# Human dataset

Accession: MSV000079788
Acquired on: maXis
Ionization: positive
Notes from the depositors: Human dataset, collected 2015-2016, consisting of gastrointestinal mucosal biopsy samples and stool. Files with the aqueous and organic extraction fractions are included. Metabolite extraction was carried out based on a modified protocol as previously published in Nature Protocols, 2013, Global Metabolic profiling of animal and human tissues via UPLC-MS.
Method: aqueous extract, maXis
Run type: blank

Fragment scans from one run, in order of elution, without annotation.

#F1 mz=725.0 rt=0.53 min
{"peakList": [[143.1, 6], [560.1, 5], [582.0, 17], [590.0, 6], [602.0, 11], [637.9, 10], [639.9, 6], [643.9, 5], [682.0, 15], [683.0, 7], [683.3, 5], [684.0, 9], [684.9, 7], [685.9, 19], [702.0, 100], [703.0, 15], [704.0, 57], [705.0, 11], [712.0, 23], [712.9, 8], [714.0, 8], [725.0, 11]]}

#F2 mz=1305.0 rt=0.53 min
{"peakList": [[232.9, 2], [582.0, 2], [589.9, 2], [637.9, 2], [682.0, 2], [682.6, 2], [683.9, 19], [684.1, 3], [684.2, 2], [684.9, 2], [685.0, 3], [686.0, 4], [702.0, 100], [703.0, 15], [704.0, 46], [705.0, 3], [706.0, 3], [712.0, 12], [713.0, 4], [713.9, 8], [1129.9, 3], [1305.0, 7]]}

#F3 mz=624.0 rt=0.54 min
{"peakList": [[332.0, 2], [352.0, 1], [394.0, 3], [414.0, 1], [416.0, 2], [456.0, 3], [476.0, 3], [478.0, 4], [540.0, 12], [541.0, 2], [558.0, 4], [622.0, 100], [624.0, 2]]}

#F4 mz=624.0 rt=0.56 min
{"peakList": [[332.0, 2], [352.0, 1], [394.0, 3], [414.0, 2], [416.0, 2], [456.0, 3], [476.0, 3], [478.0, 5], [540.0, 10], [541.0, 1], [558.0, 4], [622.0, 100], [624.0, 2]]}

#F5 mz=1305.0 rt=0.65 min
{"peakList": [[336.2, 4], [372.9, 3], [555.1, 3], [562.0, 5], [570.5, 3], [683.9, 18], [685.9, 4], [687.0, 4], [702.0, 100], [703.0, 15], [703.3, 4], [704.0, 51], [704.0, 4], [705.0, 7], [709.3, 3], [712.0, 16], [712.0, 3], [713.9, 8], [715.4, 4], [725.0, 4], [1047.7, 4], [1305.0, 8]]}

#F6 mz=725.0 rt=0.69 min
{"peakList": [[119.0, 9], [294.2, 10], [341.0, 8], [365.9, 9], [540.0, 15], [562.0, 10], [582.0, 15], [602.0, 9], [622.0, 13], [637.9, 10], [660.0, 9], [682.0, 14], [682.0, 8], [684.0, 14], [684.9, 9], [695.9, 9], [696.0, 11], [702.0, 100], [703.0, 13], [704.0, 28], [705.0, 9], [712.0, 13]]}

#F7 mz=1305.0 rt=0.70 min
{"peakList": [[266.3, 3], [503.1, 3], [538.2, 3], [575.3, 4], [582.0, 5], [586.8, 4], [617.6, 3], [683.9, 17], [684.0, 4], [684.9, 6], [685.9, 3], [702.0, 100], [702.6, 3], [702.9, 4], [703.0, 12], [704.0, 46], [705.0, 13], [706.0, 3], [712.0, 13], [713.9, 8], [915.2, 3], [1305.0, 12]]}

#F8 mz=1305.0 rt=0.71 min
{"peakList": [[472.5, 5], [560.1, 6], [602.0, 4], [620.0, 5], [622.0, 7], [629.3, 5], [683.9, 24], [684.1, 4], [685.0, 6], [685.9, 9], [702.0, 100], [702.2, 4], [703.0, 14], [704.0, 49], [704.1, 5], [705.0, 9], [712.0, 19], [713.0, 4], [713.9, 9], [776.7, 5], [900.1, 6], [1305.0, 14]]}

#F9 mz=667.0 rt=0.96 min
{"peakList": [[55.7, 3], [226.9, 2], [288.0, 2], [289.9, 4], [335.9, 2], [375.9, 3], [394.0, 3], [402.7, 2], [418.0, 2], [456.0, 3], [478.0, 4], [479.0, 2], [520.0, 4], [540.0, 11], [541.0, 2], [558.0, 3], [582.0, 2], [622.0, 100], [622.2, 3], [622.4, 3], [623.0, 18], [624.0, 4]]}

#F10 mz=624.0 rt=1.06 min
{"peakList": [[332.0, 2], [352.0, 1], [394.0, 3], [414.0, 2], [416.0, 2], [456.0, 2], [476.0, 3], [478.0, 5], [540.0, 11], [541.0, 2], [558.0, 4], [622.0, 100], [624.0, 2]]}

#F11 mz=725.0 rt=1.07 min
{"peakList": [[315.3, 11], [415.8, 12], [436.7, 17], [445.2, 11], [478.8, 11], [482.6, 16], [493.6, 15], [508.3, 11], [514.9, 13], [515.8, 10], [535.0, 11], [571.3, 11], [582.0, 19], [597.4, 13], [602.0, 22], [620.3, 12], [681.9, 19], [684.0, 19], [702.0, 100], [703.0, 12], [704.0, 73], [712.0, 12]]}

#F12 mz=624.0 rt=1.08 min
{"peakList": [[332.0, 2], [352.0, 1], [394.0, 3], [414.0, 2], [416.0, 2], [456.0, 3], [476.0, 3], [478.0, 6], [540.0, 11], [541.0, 2], [558.0, 4], [622.0, 100], [624.0, 2]]}

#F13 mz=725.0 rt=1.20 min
{"peakList": [[62.5, 12], [162.0, 13], [298.1, 12], [347.9, 14], [393.8, 11], [409.9, 12], [414.9, 10], [474.8, 10], [495.8, 14], [503.9, 11], [537.9, 12], [583.4, 12], [602.1, 11], [605.5, 12], [619.9, 12], [620.3, 13], [682.0, 17], [702.0, 100], [704.0, 41], [705.0, 12], [713.9, 15], [725.0, 11]]}

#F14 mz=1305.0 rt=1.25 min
{"peakList": [[232.0, 6], [491.0, 6], [598.3, 6], [622.0, 14], [684.0, 24], [684.9, 7], [685.9, 7], [687.0, 6], [702.0, 100], [702.1, 7], [703.0, 17], [703.1, 8], [704.0, 49], [705.0, 8], [712.0, 25], [713.0, 10], [714.0, 11], [715.0, 5], [999.2, 6], [1000.9, 6], [1032.3, 8], [1305.0, 13]]}

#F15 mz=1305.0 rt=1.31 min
{"peakList": [[582.0, 5], [602.0, 5], [614.8, 3], [625.5, 3], [643.9, 3], [683.7, 4], [683.9, 19], [685.9, 6], [700.4, 4], [702.0, 100], [702.9, 3], [703.0, 10], [704.0, 28], [705.0, 3], [706.5, 3], [712.0, 15], [713.0, 4], [713.9, 8], [715.0, 4], [1014.6, 4], [1052.8, 3], [1305.0, 8]]}

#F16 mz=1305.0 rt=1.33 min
{"peakList": [[157.0, 5], [507.2, 6], [582.0, 7], [590.9, 6], [602.0, 6], [622.0, 6], [637.9, 8], [675.8, 6], [681.0, 6], [681.9, 6], [684.0, 23], [685.9, 20], [686.9, 6], [697.3, 5], [702.0, 100], [703.0, 24], [704.0, 66], [708.7, 6], [711.9, 13], [713.0, 6], [714.0, 11], [1305.0, 19]]}

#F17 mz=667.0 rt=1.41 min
{"peakList": [[126.0, 6], [292.0, 6], [330.9, 6], [334.1, 7], [351.9, 6], [382.9, 6], [394.0, 7], [415.0, 6], [419.0, 6], [421.8, 7], [435.4, 6], [456.0, 7], [491.3, 6], [510.1, 7], [540.0, 21], [551.4, 7], [570.7, 6], [582.0, 7], [602.0, 8], [622.0, 100], [623.0, 23], [638.5, 8]]}

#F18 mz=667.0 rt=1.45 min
{"peakList": [[136.1, 5], [248.0, 4], [292.5, 4], [315.9, 5], [315.9, 5], [331.9, 5], [350.0, 6], [393.6, 5], [394.0, 6], [396.0, 6], [420.5, 5], [431.1, 4], [439.8, 4], [444.0, 4], [478.0, 9], [491.7, 5], [516.9, 6], [534.5, 4], [540.0, 17], [602.0, 6], [622.0, 100], [623.0, 19]]}

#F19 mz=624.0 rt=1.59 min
{"peakList": [[269.9, 1], [289.9, 1], [290.9, 1], [332.0, 2], [352.0, 1], [394.0, 3], [414.0, 2], [416.0, 2], [456.0, 3], [458.0, 1], [476.0, 3], [478.0, 6], [540.0, 13], [541.0, 1], [558.0, 5], [622.0, 100], [624.0, 2]]}

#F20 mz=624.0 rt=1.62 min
{"peakList": [[289.9, 1], [332.0, 2], [352.0, 1], [394.0, 3], [414.0, 2], [416.0, 2], [456.0, 3], [476.0, 2], [478.0, 6], [540.0, 12], [541.0, 2], [558.0, 4], [622.0, 100], [624.0, 3]]}

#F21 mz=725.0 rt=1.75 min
{"peakList": [[110.1, 10], [136.1, 9], [157.1, 9], [160.0, 9], [207.1, 10], [303.2, 9], [313.0, 9], [401.8, 13], [414.2, 10], [493.8, 10], [582.0, 25], [583.0, 9], [602.0, 25], [619.9, 11], [620.1, 9], [682.0, 17], [684.0, 21], [692.4, 9], [702.0, 100], [704.0, 27], [712.0, 22], [713.0, 14]]}

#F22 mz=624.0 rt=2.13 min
{"peakList": [[289.9, 1], [332.0, 2], [352.0, 2], [394.0, 4], [414.0, 3], [416.0, 2], [456.0, 3], [476.0, 3], [478.0, 4], [540.0, 14], [541.0, 2], [558.0, 4], [622.0, 100], [624.0, 2]]}

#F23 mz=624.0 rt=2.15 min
{"peakList": [[332.0, 2], [352.0, 1], [394.0, 4], [396.0, 1], [414.0, 2], [416.0, 2], [456.0, 3], [476.0, 3], [478.0, 5], [540.0, 13], [541.0, 2], [558.0, 5], [622.0, 100], [624.0, 3]]}

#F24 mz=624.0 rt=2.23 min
{"peakList": [[289.9, 1], [332.0, 2], [352.0, 2], [394.0, 3], [414.0, 2], [416.0, 2], [456.0, 3], [476.0, 3], [478.0, 6], [540.0, 12], [541.0, 1], [558.0, 4], [622.0, 100], [624.0, 2]]}

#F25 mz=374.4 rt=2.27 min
{"peakList": [[90.4, 9], [133.9, 19], [134.0, 11], [139.5, 11], [165.1, 16], [170.0, 11], [184.9, 10], [233.9, 10], [240.3, 10], [241.3, 11], [267.3, 11], [268.3, 13], [268.3, 21], [286.3, 9], [292.8, 11], [312.3, 47], [313.3, 21], [314.3, 10], [318.1, 11], [371.1, 10], [374.4, 100], [374.4, 9]]}

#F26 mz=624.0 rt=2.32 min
{"peakList": [[187.0, 1], [289.9, 1], [332.0, 2], [352.0, 1], [394.0, 4], [414.0, 3], [416.0, 2], [456.0, 2], [458.0, 1], [476.0, 4], [478.0, 6], [540.0, 16], [541.0, 2], [558.0, 5], [622.0, 100], [624.0, 2]]}

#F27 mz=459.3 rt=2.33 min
{"peakList": [[84.1, 11], [119.0, 10], [146.6, 10], [153.9, 10], [157.0, 11], [173.0, 11], [175.9, 11], [190.9, 10], [214.2, 10], [215.9, 11], [245.9, 9], [261.2, 10], [296.2, 11], [311.4, 9], [324.0, 9], [324.2, 11], [341.2, 11], [361.0, 10], [373.5, 10], [456.3, 44], [457.3, 34], [459.3, 100]]}

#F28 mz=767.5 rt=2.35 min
{"peakList": [[91.7, 15], [103.1, 20], [120.1, 12], [142.1, 14], [153.2, 12], [162.1, 13], [185.1, 13], [193.0, 12], [265.1, 12], [315.7, 14], [321.2, 14], [331.2, 13], [397.8, 12], [488.8, 14], [503.0, 14], [513.7, 13], [521.7, 12], [633.2, 12], [700.2, 13], [765.0, 32], [765.5, 13], [767.5, 100]]}

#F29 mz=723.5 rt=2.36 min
{"peakList": [[45.3, 11], [102.1, 14], [104.1, 12], [133.1, 11], [175.1, 17], [195.1, 11], [196.0, 11], [208.1, 12], [300.2, 11], [303.4, 11], [372.7, 12], [382.6, 13], [463.3, 11], [551.3, 11], [563.3, 11], [701.9, 13], [720.5, 27], [721.0, 40], [721.5, 23], [721.6, 11], [723.5, 100], [723.6, 17]]}

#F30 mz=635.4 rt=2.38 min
{"peakList": [[48.3, 6], [102.1, 7], [106.8, 6], [133.1, 6], [141.2, 6], [165.1, 8], [171.4, 6], [187.1, 6], [196.1, 8], [221.1, 7], [229.0, 8], [239.8, 6], [256.8, 6], [277.2, 6], [304.9, 6], [309.3, 6], [343.3, 7], [357.1, 7], [457.4, 6], [632.5, 6], [633.5, 9], [635.4, 100]]}

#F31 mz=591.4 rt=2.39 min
{"peakList": [[133.1, 11], [134.1, 6], [138.5, 6], [158.6, 6], [160.6, 8], [173.1, 8], [197.0, 7], [207.0, 6], [252.8, 7], [268.3, 6], [283.9, 6], [298.2, 6], [312.2, 6], [331.2, 6], [362.2, 6], [424.1, 6], [449.0, 6], [469.8, 7], [589.4, 14], [591.4, 100], [591.5, 8], [591.5, 10]]}

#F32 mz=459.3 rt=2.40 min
{"peakList": [[131.0, 2], [144.8, 2], [161.0, 2], [233.9, 2], [235.1, 2], [247.9, 2], [280.0, 2], [295.2, 2], [304.4, 2], [330.1, 3], [340.4, 3], [350.7, 2], [365.1, 2], [368.0, 3], [378.7, 2], [393.8, 2], [456.3, 4], [457.3, 10], [459.2, 2], [459.3, 100], [459.4, 3], [459.6, 3]]}

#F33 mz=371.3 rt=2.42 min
{"peakList": [[105.1, 5], [122.0, 5], [129.0, 6], [161.1, 4], [162.0, 5], [163.0, 5], [177.0, 5], [198.8, 5], [219.8, 5], [233.0, 6], [234.0, 6], [259.0, 5], [298.1, 4], [309.5, 7], [325.3, 7], [330.2, 5], [334.2, 6], [346.3, 5], [368.4, 6], [369.3, 13], [369.4, 7], [371.3, 100]]}

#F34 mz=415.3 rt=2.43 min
{"peakList": [[47.5, 5], [81.7, 4], [103.5, 4], [124.6, 4], [135.1, 4], [147.1, 4], [149.4, 4], [166.1, 5], [207.0, 4], [217.1, 7], [228.1, 6], [244.0, 4], [257.9, 4], [268.3, 7], [312.8, 4], [335.0, 5], [347.1, 4], [393.7, 4], [402.0, 4], [413.3, 27], [415.3, 100], [415.4, 5]]}

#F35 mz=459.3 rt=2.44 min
{"peakList": [[86.9, 11], [118.0, 12], [132.0, 11], [133.1, 11], [149.1, 13], [150.1, 11], [155.0, 12], [193.9, 12], [207.0, 11], [209.0, 11], [215.1, 11], [228.9, 11], [268.3, 17], [268.3, 10], [269.4, 12], [287.8, 11], [291.9, 11], [389.8, 17], [425.7, 11], [435.7, 12], [457.3, 84], [459.3, 100]]}

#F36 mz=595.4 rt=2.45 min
{"peakList": [[77.8, 4], [111.0, 4], [133.1, 4], [138.0, 5], [155.1, 4], [161.1, 4], [162.9, 4], [177.1, 4], [183.8, 4], [188.4, 5], [245.0, 4], [252.1, 4], [335.1, 4], [343.3, 4], [420.4, 4], [448.3, 4], [498.8, 4], [528.8, 6], [592.4, 6], [593.4, 5], [595.4, 100], [595.5, 4]]}

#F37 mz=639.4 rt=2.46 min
{"peakList": [[102.1, 9], [141.2, 11], [143.1, 9], [144.1, 9], [161.0, 9], [170.4, 9], [177.1, 10], [199.2, 10], [272.2, 9], [298.7, 9], [325.3, 10], [340.8, 9], [367.3, 9], [391.2, 9], [445.3, 11], [496.7, 10], [602.3, 9], [636.4, 10], [637.4, 12], [637.4, 20], [639.1, 9], [639.4, 100]]}

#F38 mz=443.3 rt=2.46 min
{"peakList": [[105.1, 4], [124.0, 5], [148.0, 4], [154.4, 4], [158.0, 5], [171.1, 6], [173.0, 4], [174.1, 4], [242.0, 4], [277.1, 4], [296.3, 5], [298.5, 4], [315.2, 4], [315.4, 4], [335.1, 4], [339.1, 4], [340.4, 4], [399.7, 4], [425.0, 4], [440.3, 6], [441.3, 11], [443.3, 100]]}

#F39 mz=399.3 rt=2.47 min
{"peakList": [[47.7, 6], [115.0, 7], [116.0, 33], [117.0, 10], [118.0, 10], [119.0, 7], [122.0, 7], [132.0, 8], [147.0, 8], [171.0, 6], [189.0, 6], [199.0, 6], [205.0, 9], [243.9, 6], [254.9, 5], [296.3, 8], [306.5, 5], [331.9, 11], [340.3, 9], [394.0, 8], [399.3, 100], [399.4, 7]]}

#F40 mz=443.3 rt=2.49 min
{"peakList": [[106.5, 4], [149.0, 6], [174.0, 4], [177.0, 4], [187.0, 6], [195.0, 4], [219.0, 4], [239.1, 3], [253.0, 5], [273.1, 4], [274.0, 4], [277.1, 12], [296.3, 3], [322.2, 4], [335.2, 3], [354.2, 4], [362.3, 3], [440.3, 15], [441.3, 20], [443.2, 5], [443.3, 100], [443.4, 8]]}

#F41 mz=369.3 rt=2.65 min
{"peakList": [[103.9, 7], [117.0, 6], [122.0, 11], [127.0, 7], [131.0, 6], [132.0, 6], [141.0, 5], [153.0, 4], [157.0, 5], [159.0, 5], [163.0, 5], [171.0, 8], [173.0, 9], [175.0, 9], [185.0, 7], [185.0, 7], [187.0, 6], [187.0, 7], [195.1, 6], [199.0, 5], [231.1, 6], [369.3, 100]]}

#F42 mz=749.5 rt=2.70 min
{"peakList": [[83.1, 3], [101.1, 4], [102.1, 4], [103.1, 3], [117.1, 3], [124.1, 5], [129.1, 6], [133.1, 6], [141.2, 3], [177.1, 6], [235.8, 3], [250.7, 4], [331.2, 3], [361.2, 3], [746.1, 10], [746.5, 5], [746.8, 5], [747.1, 4], [747.5, 4], [747.8, 4], [749.3, 4], [749.5, 100]]}

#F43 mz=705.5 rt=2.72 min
{"peakList": [[133.1, 8], [141.2, 3], [168.1, 4], [177.1, 10], [193.5, 3], [199.2, 3], [221.2, 5], [257.2, 3], [411.3, 3], [429.3, 4], [448.3, 3], [635.4, 3], [653.4, 5], [669.4, 3], [679.4, 3], [679.8, 3], [687.1, 3], [702.8, 4], [703.1, 4], [703.4, 3], [703.5, 9], [705.5, 100]]}

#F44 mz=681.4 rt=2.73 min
{"peakList": [[102.1, 3], [103.1, 5], [133.1, 4], [141.2, 3], [147.1, 3], [166.1, 6], [177.1, 4], [199.1, 4], [199.2, 3], [200.2, 3], [398.4, 3], [503.3, 3], [563.4, 3], [633.7, 3], [678.0, 3], [678.4, 5], [678.7, 3], [678.9, 7], [679.4, 17], [679.7, 5], [681.4, 100], [681.5, 6]]}

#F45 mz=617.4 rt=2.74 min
{"peakList": [[117.1, 1], [126.0, 1], [133.1, 3], [141.2, 1], [145.1, 1], [175.1, 2], [177.1, 1], [257.2, 1], [290.9, 1], [394.0, 2], [416.0, 1], [456.0, 2], [458.0, 1], [478.0, 1], [540.0, 4], [583.4, 1], [614.1, 1], [614.7, 1], [615.4, 3], [615.5, 1], [615.9, 1], [617.4, 100]]}

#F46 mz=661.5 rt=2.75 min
{"peakList": [[102.1, 4], [133.1, 7], [141.2, 6], [144.1, 6], [177.1, 4], [199.1, 3], [235.2, 4], [249.2, 3], [257.2, 4], [277.3, 3], [419.2, 3], [446.3, 4], [505.3, 4], [536.3, 3], [607.4, 3], [635.4, 3], [658.1, 3], [658.4, 5], [659.1, 3], [659.4, 3], [659.5, 7], [661.5, 100]]}

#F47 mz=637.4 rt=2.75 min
{"peakList": [[103.1, 4], [117.1, 5], [133.1, 4], [144.1, 4], [147.1, 4], [177.1, 6], [199.1, 4], [233.2, 4], [283.3, 6], [311.3, 8], [343.2, 4], [401.1, 4], [634.1, 4], [634.4, 9], [634.5, 4], [634.7, 8], [634.9, 7], [635.4, 10], [635.5, 4], [635.7, 7], [637.4, 100], [637.8, 5]]}

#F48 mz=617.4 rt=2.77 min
{"peakList": [[133.1, 2], [144.1, 2], [146.1, 2], [166.1, 2], [175.1, 2], [177.1, 5], [289.9, 2], [303.2, 2], [394.0, 3], [414.0, 4], [456.0, 2], [476.0, 4], [478.0, 7], [540.0, 12], [540.8, 2], [558.0, 5], [614.1, 2], [614.4, 3], [614.7, 2], [615.4, 2], [615.9, 2], [617.4, 100]]}

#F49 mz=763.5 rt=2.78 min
{"peakList": [[117.1, 7], [133.1, 3], [141.2, 5], [142.2, 3], [146.1, 3], [177.1, 5], [188.1, 3], [204.1, 3], [224.1, 3], [229.2, 2], [233.2, 4], [251.2, 3], [279.2, 3], [361.2, 3], [375.2, 3], [711.8, 3], [760.2, 4], [760.8, 4], [761.2, 5], [761.6, 5], [763.5, 100], [763.7, 4]]}

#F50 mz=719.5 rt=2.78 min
{"peakList": [[103.1, 2], [117.1, 1], [131.1, 1], [133.1, 2], [141.2, 1], [144.1, 2], [146.1, 1], [175.1, 1], [176.1, 1], [177.1, 2], [199.2, 1], [201.2, 1], [229.2, 1], [317.2, 1], [355.2, 1], [592.4, 1], [698.4, 1], [716.8, 2], [717.1, 1], [717.5, 2], [719.1, 1], [719.5, 100]]}

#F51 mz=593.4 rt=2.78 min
{"peakList": [[117.1, 8], [124.1, 8], [133.1, 15], [141.2, 6], [144.1, 8], [166.1, 11], [177.1, 8], [180.1, 5], [197.1, 6], [201.2, 7], [209.0, 7], [257.2, 7], [331.2, 6], [415.2, 10], [459.3, 6], [520.3, 8], [563.3, 6], [590.4, 29], [590.5, 7], [590.9, 21], [591.4, 40], [593.4, 100]]}

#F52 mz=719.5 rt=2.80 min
{"peakList": [[104.1, 3], [117.1, 4], [133.1, 8], [144.1, 3], [146.1, 3], [156.1, 3], [166.1, 4], [175.1, 4], [177.1, 8], [215.2, 4], [221.2, 3], [229.2, 3], [249.2, 3], [313.2, 3], [403.2, 3], [461.3, 3], [563.3, 3], [716.8, 3], [717.5, 3], [717.5, 5], [717.9, 3], [719.5, 100]]}

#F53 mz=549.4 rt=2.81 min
{"peakList": [[124.1, 10], [133.1, 7], [139.0, 5], [143.1, 8], [177.1, 7], [185.2, 7], [190.1, 5], [193.0, 6], [195.0, 6], [212.1, 6], [213.2, 7], [234.9, 6], [240.1, 5], [271.1, 5], [280.2, 5], [389.2, 5], [445.3, 5], [546.3, 11], [546.5, 11], [547.4, 15], [547.4, 6], [549.4, 100]]}

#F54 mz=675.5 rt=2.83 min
{"peakList": [[115.1, 1], [117.1, 1], [133.1, 3], [141.2, 1], [144.1, 1], [166.1, 2], [175.1, 1], [177.1, 3], [178.1, 2], [188.1, 2], [233.1, 1], [303.2, 1], [319.2, 1], [377.2, 1], [389.2, 1], [417.2, 1], [621.4, 1], [672.5, 2], [673.5, 2], [675.5, 100], [675.6, 2], [675.8, 1]]}

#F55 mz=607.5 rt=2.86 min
{"peakList": [[117.1, 8], [133.1, 6], [144.1, 5], [146.1, 5], [147.1, 4], [151.1, 5], [177.1, 7], [187.2, 4], [195.1, 4], [283.3, 7], [317.2, 10], [351.2, 4], [389.3, 4], [604.0, 9], [604.5, 12], [604.8, 22], [605.0, 8], [605.1, 8], [605.4, 14], [605.8, 7], [607.5, 100], [607.6, 4]]}

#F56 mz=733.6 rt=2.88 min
{"peakList": [[117.1, 2], [133.1, 3], [141.2, 3], [144.1, 1], [166.1, 2], [175.1, 1], [177.1, 2], [199.1, 1], [199.2, 3], [219.2, 1], [235.2, 1], [235.2, 2], [254.2, 1], [272.2, 2], [287.2, 1], [301.3, 1], [578.9, 1], [674.5, 1], [731.2, 2], [731.6, 2], [731.9, 2], [733.6, 100]]}

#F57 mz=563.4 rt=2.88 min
{"peakList": [[102.3, 2], [133.1, 2], [141.2, 2], [144.1, 2], [146.1, 2], [165.0, 2], [166.1, 1], [177.1, 2], [178.1, 2], [182.1, 2], [185.2, 2], [257.1, 2], [310.3, 2], [315.3, 2], [397.3, 2], [445.3, 1], [505.4, 2], [561.5, 2], [561.9, 2], [563.3, 2], [563.4, 100], [563.6, 3]]}

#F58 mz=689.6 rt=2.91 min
{"peakList": [[124.1, 1], [133.1, 2], [141.2, 1], [144.1, 1], [146.1, 1], [146.1, 2], [177.1, 2], [188.1, 1], [199.1, 1], [199.2, 1], [359.2, 1], [387.3, 1], [389.3, 1], [631.1, 1], [679.5, 1], [687.5, 3], [687.6, 1], [687.9, 3], [689.4, 1], [689.6, 100], [689.7, 1], [689.8, 1]]}

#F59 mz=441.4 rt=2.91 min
{"peakList": [[102.3, 3], [135.1, 3], [159.0, 3], [161.0, 2], [163.0, 3], [166.1, 3], [184.1, 3], [202.2, 2], [230.0, 3], [235.1, 3], [246.9, 3], [248.1, 3], [258.3, 3], [277.1, 3], [305.9, 3], [338.4, 2], [389.8, 3], [395.3, 3], [437.3, 2], [439.4, 3], [439.5, 4], [441.4, 100]]}

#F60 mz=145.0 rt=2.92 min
{"peakList": [[53.4, 3], [62.5, 3], [67.7, 3], [99.0, 3], [99.9, 4], [104.0, 64], [105.0, 8], [105.3, 3], [106.0, 43], [107.0, 3], [112.7, 3], [115.7, 3], [122.0, 100], [122.1, 3], [123.0, 5], [124.0, 49], [124.6, 3], [125.7, 3], [132.0, 89], [133.0, 5], [133.8, 3], [134.0, 44]]}
